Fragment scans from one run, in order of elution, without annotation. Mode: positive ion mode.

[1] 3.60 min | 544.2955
532.2863|100% / 199.1819|95% / 129.1033|59% / 255.1435|59% / 283.1008|54% / 233.1268|52% / 197.1265|50% / 309.1201|48% / 120.0837|42% / 272.1678|39% / 200.1407|38% / 155.0797|38% / 185.0901|38% / 533.2876|38%

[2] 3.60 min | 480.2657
216.0954|100% / 255.1448|83% / 110.0698|55% / 129.0651|51% / 272.1684|51% / 120.0785|45% / 207.1145|38% / 129.1013|37% / 175.1170|36% / 158.0892|35% / 200.1367|34% / 171.0728|34% / 212.1003|32% / 136.0745|29%

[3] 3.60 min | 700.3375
359.2032|100% / 187.1080|85% / 159.1123|66% / 120.0796|64% / 431.1752|61% / 197.1272|50% / 698.2881|42% / 175.0725|42% / 499.2365|41% / 697.8370|39% / 227.1024|38% / 326.1711|36% / 129.1009|35% / 428.7086|34%

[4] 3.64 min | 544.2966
532.2881|100% / 187.1069|76% / 255.1454|73% / 229.1197|70% / 201.1228|64% / 110.0701|56% / 120.0794|51% / 272.1658|44% / 185.0934|43% / 216.0923|43% / 183.1512|42% / 171.0753|42% / 344.1486|42% / 173.0909|41%

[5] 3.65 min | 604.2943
185.1275|100% / 157.1325|48% / 129.1013|43% / 120.0793|37% / 136.0774|35% / 201.1190|33% / 276.0980|32% / 215.1390|30% / 185.1666|30% / 173.0898|28% / 356.1973|24% / 129.0667|23% / 173.1249|23% / 202.0854|23%

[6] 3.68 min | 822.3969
407.1914|100% / 822.3928|32% / 408.1930|27% / 494.2222|20% / 302.1497|12% / 389.1776|12% / 361.1862|11% / 717.3504|11% / 416.2108|9% / 398.2046|9% / 228.1329|9% / 329.1779|9% / 699.3441|9% / 155.0806|8%

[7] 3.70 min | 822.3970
407.1912|100% / 822.3962|58% / 408.1946|43% / 215.1342|21% / 344.1177|18% / 494.2226|17% / 416.2125|16% / 302.1505|15% / 718.3555|15% / 363.1610|14% / 155.0829|14% / 229.0935|14% / 228.1302|14% / 398.2046|13%

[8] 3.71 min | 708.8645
159.1102|100% / 187.1059|65% / 316.1478|58% / 201.1233|54% / 215.1447|45% / 244.1272|44% / 699.3989|40% / 284.1627|40% / 243.1062|39% / 120.0790|37% / 345.1432|36% / 227.1047|35% / 369.1788|32% / 617.2657|31%

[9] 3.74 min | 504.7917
136.0755|100% / 279.1351|88% / 199.1777|85% / 159.0936|80% / 187.1082|70% / 110.0704|70% / 120.0801|69% / 129.0658|55% / 201.1196|50% / 129.1013|49% / 209.1003|44% / 217.1338|43% / 286.1006|41% / 197.1293|41%

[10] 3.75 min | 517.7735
155.0811|100% / 127.0855|85% / 129.0999|83% / 173.1283|78% / 201.1215|74% / 120.0799|64% / 136.0753|64% / 226.1575|53% / 197.1305|52% / 187.1049|51% / 215.1387|47% / 187.1432|46% / 102.0547|44% / 254.1510|41%

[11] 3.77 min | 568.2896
173.1260|100% / 136.0743|85% / 226.1165|67% / 129.1005|55% / 215.1375|52% / 120.0780|46% / 201.1221|44% / 159.0755|42% / 229.1557|34% / 211.1454|32% / 493.2703|32% / 284.1387|32% / 325.1878|31% / 256.1540|27%

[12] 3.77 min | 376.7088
235.1183|100% / 157.1340|44% / 110.0702|26% / 166.0599|23% / 207.1224|20% / 209.1020|17% / 306.1552|17% / 181.1077|14% / 162.1016|13% / 138.0633|11% / 236.1214|10% / 304.1754|9% / 120.0799|8% / 136.0835|7%

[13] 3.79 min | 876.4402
876.4381|100% / 229.1524|25% / 565.2709|24% / 583.2808|23% / 488.2083|19% / 573.2887|19% / 858.4349|19% / 640.2892|16% / 700.3419|15% / 689.3593|15% / 504.2911|14% / 258.1420|13% / 428.2574|12% / 557.2557|12%

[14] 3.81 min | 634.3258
244.1644|100% / 110.0700|75% / 102.0571|68% / 136.0763|55% / 173.0918|54% / 227.1008|53% / 199.1105|44% / 229.1504|43% / 244.1265|42% / 159.1089|42% / 215.0995|40% / 316.1284|39% / 216.0969|38% / 120.0786|38%

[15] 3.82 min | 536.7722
110.0711|100% / 120.0796|75% / 129.0990|75% / 201.1202|72% / 187.1078|69% / 199.1076|63% / 185.1637|59% / 197.1265|53% / 235.1088|52% / 413.2128|42% / 136.0756|41% / 213.1586|38% / 276.1465|38% / 171.0739|36%

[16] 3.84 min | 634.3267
358.1718|100% / 244.1660|84% / 443.2573|82% / 259.1030|65% / 273.1529|59% / 471.2557|56% / 129.1012|55% / 157.0967|49% / 372.1794|49% / 200.1377|45% / 214.1166|42% / 215.1361|41% / 301.1473|40% / 201.1193|39%

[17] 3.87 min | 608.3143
249.1250|100% / 120.0791|99% / 231.1123|97% / 244.1659|89% / 201.1219|87% / 211.1417|75% / 259.1062|66% / 129.1011|66% / 183.1471|61% / 502.2543|59% / 358.1079|58% / 227.1039|58% / 355.1937|56% / 215.0841|50%

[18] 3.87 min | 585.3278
230.0761|100% / 129.1017|77% / 136.0742|41% / 242.1464|36% / 169.0963|35% / 300.1924|31% / 583.2859|29% / 227.0991|29% / 230.1498|29% / 243.1326|27% / 343.1627|27% / 173.1271|25% / 199.1037|24% / 159.0902|22%

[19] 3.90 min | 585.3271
230.0767|100% / 300.1909|77% / 215.1371|62% / 120.0795|60% / 230.1495|57% / 201.1225|55% / 136.0752|54% / 170.0961|54% / 129.1019|53% / 195.0412|51% / 110.0710|48% / 155.1232|44% / 214.1491|43% / 155.0786|42%

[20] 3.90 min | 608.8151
231.1117|100% / 249.1215|87% / 244.1660|76% / 131.0810|68% / 183.1484|66% / 120.0806|66% / 227.1000|65% / 259.1037|64% / 237.1215|62% / 101.0719|60% / 355.1987|50% / 110.0710|49% / 197.1291|49% / 129.1022|45%

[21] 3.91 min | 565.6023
129.1017|100% / 226.1188|49% / 213.0862|38% / 240.1328|37% / 262.1382|28% / 244.1295|24% / 409.2051|23% / 102.0539|21% / 130.0855|17% / 258.1506|15% / 201.0856|14% / 147.1124|14% / 120.0791|14% / 241.1355|14%

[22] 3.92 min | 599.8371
169.0961|100% / 201.1233|75% / 371.2277|67% / 282.1779|61% / 141.1017|52% / 397.2039|45% / 379.2173|40% / 155.0804|40% / 203.1374|40% / 526.2864|34% / 200.1398|34% / 183.1471|30% / 492.7932|29% / 120.0793|28%

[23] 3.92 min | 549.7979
159.0910|100% / 326.1458|75% / 212.1026|65% / 201.1229|40% / 229.1163|34% / 110.0711|24% / 272.1774|24% / 200.1379|22% / 425.2095|22% / 474.2701|19% / 160.0934|19% / 394.2121|19% / 157.0627|18% / 120.0780|18%

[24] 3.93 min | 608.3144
249.1226|100% / 244.1623|81% / 120.0810|80% / 129.1004|80% / 110.0697|75% / 231.1055|75% / 235.1152|73% / 211.1420|71% / 183.1493|66% / 101.0703|64% / 492.2828|64% / 136.0755|52% / 229.1192|51% / 568.2977|50%

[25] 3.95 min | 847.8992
129.1012|100% / 847.9016|78% / 226.1172|27% / 244.1298|25% / 391.2003|15% / 262.1417|12% / 717.3290|11% / 355.1613|10% / 409.2097|10% / 585.2475|9% / 544.2015|9% / 415.1653|8% / 586.2534|8% / 120.0801|8%

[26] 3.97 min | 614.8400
155.0792|100% / 442.2302|94% / 217.0829|93% / 110.0700|89% / 413.2006|87% / 161.0893|78% / 197.1290|72% / 613.3391|72% / 129.1025|70% / 173.1250|68% / 248.1616|64% / 116.0687|63% / 492.2893|63% / 492.7844|59%

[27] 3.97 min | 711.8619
229.1536|100% / 185.1633|38% / 213.1597|21% / 231.1176|10% / 215.1382|10% / 540.8028|9% / 353.1529|9% / 452.2242|9% / 136.0731|8% / 183.1121|8% / 213.0891|8% / 230.1589|8% / 228.1325|8% / 126.0561|8%

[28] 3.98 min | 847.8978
847.9009|100% / 129.1017|67% / 244.1281|37% / 226.1175|30% / 409.2076|23% / 544.2017|18% / 666.3500|15% / 147.1126|13% / 240.1337|12% / 337.1463|12% / 209.0874|12% / 372.1831|12% / 262.1385|11% / 585.2551|11%

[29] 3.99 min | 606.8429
159.0896|100% / 110.0707|82% / 492.2884|76% / 155.0803|76% / 215.1386|67% / 492.7860|64% / 201.1239|57% / 129.1028|50% / 130.0658|49% / 217.1379|48% / 169.1325|46% / 187.1034|44% / 151.0449|43% / 136.0726|43%

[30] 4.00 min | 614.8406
342.2051|100% / 258.1104|94% / 199.1830|88% / 357.2057|86% / 203.1364|83% / 136.0777|81% / 129.1015|79% / 258.1462|72% / 159.0870|71% / 183.1093|67% / 371.1912|67% / 169.1321|66% / 215.1398|65% / 227.1777|60%

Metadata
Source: Mus musculus
Mass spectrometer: maXis
Preparation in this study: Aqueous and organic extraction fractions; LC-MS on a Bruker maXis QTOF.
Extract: aqueous
Data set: Mouse dataset
